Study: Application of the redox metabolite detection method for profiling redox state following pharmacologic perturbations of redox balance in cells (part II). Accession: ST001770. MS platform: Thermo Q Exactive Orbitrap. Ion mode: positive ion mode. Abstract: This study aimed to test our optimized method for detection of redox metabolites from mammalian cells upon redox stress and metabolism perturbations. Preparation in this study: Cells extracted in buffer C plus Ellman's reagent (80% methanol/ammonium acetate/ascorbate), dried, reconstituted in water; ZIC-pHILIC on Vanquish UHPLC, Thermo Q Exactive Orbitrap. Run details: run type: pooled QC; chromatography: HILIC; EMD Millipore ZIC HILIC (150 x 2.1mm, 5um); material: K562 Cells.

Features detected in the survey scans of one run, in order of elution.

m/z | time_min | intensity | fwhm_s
488.358 | 10.10 | 5.3e4 | 96
74.060 | 10.10 | 4.7e4 | 48
226.159 | 10.10 | 4.6e4 | 26
195.017 | 10.10 | 4.4e4 | 9
257.042 | 10.10 | 4.4e4 | 11
663.453 | 10.10 | 3.8e4 | 11
79.021 | 10.10 | 3.8e4 | 9
310.310 | 10.10 | 3.6e4 | 9
239.128 | 10.10 | 3.0e4 | 9
275.039 | 10.13 | 1.5e5 | 15
276.119 | 10.13 | 1.4e5 | 11
819.123 | 10.13 | 1.1e5 | 9
841.105 | 10.13 | 1.1e5 | 11
184.083 | 10.13 | 9.9e4 | 13
405.009 | 10.13 | 9.8e4 | 15
863.086 | 10.13 | 8.7e4 | 11
259.978 | 10.13 | 7.6e4 | 13
295.986 | 10.13 | 5.4e4 | 13
273.006 | 10.13 | 5.4e4 | 11
256.007 | 10.13 | 5.2e4 | 15
152.022 | 10.13 | 5.0e4 | 11
277.988 | 10.13 | 4.4e4 | 11
193.133 | 10.13 | 4.3e4 | 18
299.970 | 10.13 | 4.1e4 | 13
166.097 | 10.13 | 3.8e4 | 18
100.039 | 10.13 | 3.5e4 | 28
113.060 | 10.13 | 3.4e4 | 11
244.118 | 10.13 | 2.8e4 | 9
615.154 | 10.17 | 1.0e5 | 13
324.059 | 10.17 | 9.6e4 | 15
422.036 | 10.17 | 7.4e4 | 13
312.998 | 10.17 | 6.8e4 | 13
144.066 | 10.17 | 6.8e4 | 18
383.217 | 10.17 | 3.6e4 | 18
126.055 | 10.17 | 3.3e4 | 15
167.034 | 10.17 | 3.1e4 | 20
646.035 | 10.21 | 5.5e4 | 15
239.031 | 10.21 | 5.2e4 | 11
165.113 | 10.21 | 4.5e4 | 53
576.193 | 10.21 | 3.8e4 | 9
262.165 | 10.21 | 3.1e4 | 13
126.066 | 10.21 | 3.1e4 | 22
156.138 | 10.21 | 3.0e4 | 9
214.969 | 10.24 | 7.5e4 | 13
674.034 | 10.24 | 7.0e4 | 13
227.175 | 10.24 | 5.6e4 | 131
218.139 | 10.24 | 4.6e4 | 39
230.175 | 10.24 | 4.0e4 | 11
294.054 | 10.24 | 3.4e4 | 15
215.223 | 10.24 | 3.2e4 | 9
203.223 | 10.28 | 1.4e5 | 96
291.640 | 10.28 | 5.2e4 | 24
460.269 | 10.28 | 3.6e4 | 35
168.113 | 10.28 | 3.4e4 | 31
482.405 | 10.28 | 3.4e4 | 15
600.283 | 10.32 | 4.3e4 | 22
200.165 | 10.32 | 4.0e4 | 20
124.041 | 10.32 | 3.6e4 | 11
221.139 | 10.32 | 3.5e4 | 13
708.510 | 10.32 | 3.1e4 | 20
612.181 | 10.32 | 3.0e4 | 20
135.080 | 10.32 | 3.0e4 | 11
582.273 | 10.35 | 9.6e4 | 37
123.092 | 10.35 | 5.7e4 | 127
257.153 | 10.35 | 5.2e4 | 20
255.064 | 10.35 | 4.8e4 | 9
125.036 | 10.35 | 4.4e4 | 74
171.100 | 10.35 | 3.8e4 | 39
115.095 | 10.35 | 3.8e4 | 24
154.990 | 10.35 | 3.6e4 | 28
353.120 | 10.35 | 3.3e4 | 15
255.008 | 10.39 | 7.8e4 | 22
236.998 | 10.39 | 4.6e4 | 22
231.097 | 10.39 | 3.6e4 | 11
169.086 | 10.39 | 3.3e4 | 31
87.092 | 10.39 | 2.9e4 | 9
284.995 | 10.43 | 6.9e4 | 11
174.998 | 10.43 | 6.5e4 | 22
156.987 | 10.43 | 5.5e4 | 26
243.027 | 10.43 | 5.3e4 | 9
210.998 | 10.43 | 5.0e4 | 37
474.378 | 10.43 | 4.0e4 | 9
177.149 | 10.43 | 3.8e4 | 13
157.097 | 10.43 | 3.7e4 | 26
177.091 | 10.43 | 3.6e4 | 31
156.138 | 10.43 | 3.1e4 | 13
204.124 | 10.43 | 2.9e4 | 13
240.180 | 10.43 | 2.7e4 | 26
164.067 | 10.46 | 9.6e4 | 236
139.018 | 10.46 | 9.2e4 | 57
196.980 | 10.46 | 8.9e4 | 26
190.993 | 10.46 | 6.6e4 | 11
158.165 | 10.46 | 6.5e4 | 140
120.972 | 10.46 | 5.2e4 | 31
141.051 | 10.46 | 5.1e4 | 57
296.926 | 10.46 | 4.5e4 | 24
278.012 | 10.46 | 4.2e4 | 22
194.140 | 10.46 | 4.1e4 | 26
256.263 | 10.46 | 3.9e4 | 55
620.436 | 10.46 | 3.7e4 | 26
